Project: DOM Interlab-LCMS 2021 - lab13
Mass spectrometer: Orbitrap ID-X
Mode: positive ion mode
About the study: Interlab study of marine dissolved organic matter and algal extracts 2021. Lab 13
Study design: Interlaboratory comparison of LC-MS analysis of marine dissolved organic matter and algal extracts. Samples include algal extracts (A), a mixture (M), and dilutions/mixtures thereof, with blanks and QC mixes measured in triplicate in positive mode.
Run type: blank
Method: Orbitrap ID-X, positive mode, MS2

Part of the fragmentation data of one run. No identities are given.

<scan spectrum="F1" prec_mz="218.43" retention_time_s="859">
<MZ>218.43 88.16 200.40 106.19 154.09 57.13 70.13 71.16 218.32 173.55</MZ>
<intensity>1000 115 103 89 72 71 56 55 53 49</intensity>
</scan>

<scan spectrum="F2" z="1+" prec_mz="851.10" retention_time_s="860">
<MZ>355.42 299.36 359.38 285.29 371.47 356.42 173.54 429.51 360.39 372.47</MZ>
<intensity>1000 654 579 510 507 499 300 269 233 194</intensity>
</scan>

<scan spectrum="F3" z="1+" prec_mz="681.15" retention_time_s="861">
<MZ>495.76 664.11 607.99 665.12 551.88 439.64 496.76 609.00 552.88 440.64</MZ>
<intensity>1000 942 598 549 547 330 329 273 220 93</intensity>
</scan>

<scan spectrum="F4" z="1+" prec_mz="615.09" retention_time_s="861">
<MZ>89.15 133.22 415.67 615.09 177.29 416.67 173.54 87.13 327.53 221.36</MZ>
<intensity>1000 831 769 348 214 184 58 55 50 42</intensity>
</scan>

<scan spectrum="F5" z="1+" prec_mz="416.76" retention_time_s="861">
<MZ>210.39 287.49 304.53 360.65 219.39 147.23 305.53 288.49 416.77 211.40</MZ>
<intensity>1000 875 826 401 189 151 140 136 132 125</intensity>
</scan>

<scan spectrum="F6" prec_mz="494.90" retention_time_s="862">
<MZ>283.54 284.55 495.06 173.54 87.13 89.15 146.85 427.22 133.22 146.84</MZ>
<intensity>1000 256 255 89 82 76 69 67 62 60</intensity>
</scan>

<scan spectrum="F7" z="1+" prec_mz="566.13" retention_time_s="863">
<MZ>311.62 283.56 282.56 310.62 281.57 300.61 282.58 328.67 310.64 299.60</MZ>
<intensity>1000 889 811 712 319 317 302 301 288 263</intensity>
</scan>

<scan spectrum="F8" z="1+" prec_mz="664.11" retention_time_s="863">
<MZ>495.76 551.88 607.99 439.64 664.11 496.76 609.00 552.88 383.52 440.64</MZ>
<intensity>1000 568 510 479 371 337 219 211 148 124</intensity>
</scan>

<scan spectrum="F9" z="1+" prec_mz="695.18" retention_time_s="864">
<MZ>495.76 664.11 551.88 607.99 665.12 439.64 609.00 496.76 173.55 552.88</MZ>
<intensity>1000 836 749 611 569 378 360 348 278 276</intensity>
</scan>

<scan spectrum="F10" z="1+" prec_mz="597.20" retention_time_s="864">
<MZ>566.13 282.56 567.13 310.62 327.66 281.57 173.54 309.63 299.60 311.62</MZ>
<intensity>1000 768 690 646 361 313 264 250 227 164</intensity>
</scan>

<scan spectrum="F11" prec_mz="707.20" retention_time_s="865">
<MZ>495.76 664.12 551.88 173.54 665.12 496.76 608.00 552.88 609.00 439.64</MZ>
<intensity>1000 807 716 621 552 551 546 370 346 311</intensity>
</scan>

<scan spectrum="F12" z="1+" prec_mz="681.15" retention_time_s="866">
<MZ>495.76 664.11 551.88 607.99 665.12 609.00 496.76 439.64 552.88 440.64</MZ>
<intensity>1000 883 774 720 533 339 331 297 291 64</intensity>
</scan>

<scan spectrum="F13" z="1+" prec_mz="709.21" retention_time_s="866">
<MZ>665.12 496.76 609.00 173.54 552.88 666.13 495.76 610.01 440.64 551.88</MZ>
<intensity>1000 669 632 570 533 419 331 248 198 182</intensity>
</scan>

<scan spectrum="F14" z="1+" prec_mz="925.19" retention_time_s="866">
<MZ>355.42 299.36 359.38 356.42 285.29 371.47 429.51 372.47 430.51 360.38</MZ>
<intensity>1000 507 500 446 430 400 358 256 231 193</intensity>
</scan>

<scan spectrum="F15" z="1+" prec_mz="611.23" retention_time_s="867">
<MZ>566.13 282.56 310.62 567.13 299.60 281.57 327.66 173.55 309.63 311.62</MZ>
<intensity>1000 660 569 543 340 265 261 250 220 126</intensity>
</scan>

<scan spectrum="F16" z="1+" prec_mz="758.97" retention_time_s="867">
<MZ>299.36 359.38 281.33 173.54 503.61 239.33 415.45 758.97 355.42 225.27</MZ>
<intensity>1000 405 347 295 280 250 212 193 189 182</intensity>
</scan>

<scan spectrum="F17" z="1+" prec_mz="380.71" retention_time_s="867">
<MZ>195.32 89.15 133.22 363.67 177.29 173.54 107.18 151.25 196.32 146.84</MZ>
<intensity>1000 613 346 92 82 75 70 63 49 47</intensity>
</scan>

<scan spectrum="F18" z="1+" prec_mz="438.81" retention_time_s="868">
<MZ>239.39 89.15 133.22 177.29 240.39 421.77 130.22 151.25 173.55 195.32</MZ>
<intensity>1000 509 471 87 68 65 60 54 38 36</intensity>
</scan>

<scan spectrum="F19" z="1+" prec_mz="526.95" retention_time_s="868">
<MZ>327.53 89.15 133.22 328.53 177.29 526.95 283.46 509.91 134.22 173.54</MZ>
<intensity>1000 809 758 186 169 162 70 60 57 53</intensity>
</scan>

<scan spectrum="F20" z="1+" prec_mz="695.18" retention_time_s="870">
<MZ>495.76 664.11 551.88 607.99 665.12 496.76 439.64 609.00 173.55 552.88</MZ>
<intensity>1000 805 657 594 491 337 314 294 280 249</intensity>
</scan>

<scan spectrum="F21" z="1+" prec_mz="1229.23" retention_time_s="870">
<MZ>566.13 567.13 282.56 310.62 281.57 299.60 327.66 309.63 173.55 311.62</MZ>
<intensity>1000 938 663 626 334 300 289 280 260 223</intensity>
</scan>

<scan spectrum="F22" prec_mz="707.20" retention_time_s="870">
<MZ>495.76 664.12 551.88 608.00 496.77 665.12 609.00 439.64 552.88 497.77</MZ>
<intensity>1000 814 637 567 460 414 397 359 313 225</intensity>
</scan>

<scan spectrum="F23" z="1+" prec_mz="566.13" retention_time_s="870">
<MZ>282.56 310.62 566.13 299.60 309.63 281.57 327.66 311.62 283.56 328.67</MZ>
<intensity>1000 994 954 363 355 351 347 222 187 87</intensity>
</scan>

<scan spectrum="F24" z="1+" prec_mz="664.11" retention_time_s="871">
<MZ>495.76 551.88 439.64 607.99 664.11 496.76 609.00 552.88 383.52 440.64</MZ>
<intensity>1000 495 483 464 359 318 211 197 173 129</intensity>
</scan>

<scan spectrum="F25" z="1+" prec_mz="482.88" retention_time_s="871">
<MZ>283.46 89.15 133.22 177.29 284.46 482.88 465.84 239.39 195.32 130.22</MZ>
<intensity>1000 542 452 151 135 58 56 45 40 23</intensity>
</scan>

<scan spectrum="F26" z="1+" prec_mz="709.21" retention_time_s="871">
<MZ>496.76 665.12 609.00 552.88 495.76 666.12 173.55 440.65 439.64 497.77</MZ>
<intensity>1000 933 676 572 384 337 308 248 189 180</intensity>
</scan>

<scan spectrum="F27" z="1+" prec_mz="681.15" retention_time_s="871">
<MZ>666.12 497.77 610.00 553.88 496.76 173.54 552.88 667.12 441.65 440.64</MZ>
<intensity>1000 685 606 476 434 214 200 197 159 155</intensity>
</scan>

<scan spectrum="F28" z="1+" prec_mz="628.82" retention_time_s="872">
<MZ>355.42 371.47 223.28 285.29 299.36 356.42 114.19 359.38 372.47 225.27</MZ>
<intensity>1000 676 448 362 349 312 254 232 223 160</intensity>
</scan>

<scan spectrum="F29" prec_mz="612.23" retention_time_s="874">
<MZ>567.13 311.62 282.56 283.56 310.62 568.14 300.61 328.67 299.60 310.64</MZ>
<intensity>1000 459 401 364 335 218 181 148 135 134</intensity>
</scan>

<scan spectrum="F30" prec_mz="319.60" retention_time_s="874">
<MZ>279.37 278.49 166.25 219.27 279.49 89.15 151.21 151.25 173.55 71.16</MZ>
<intensity>1000 900 484 245 195 167 158 118 100 55</intensity>
</scan>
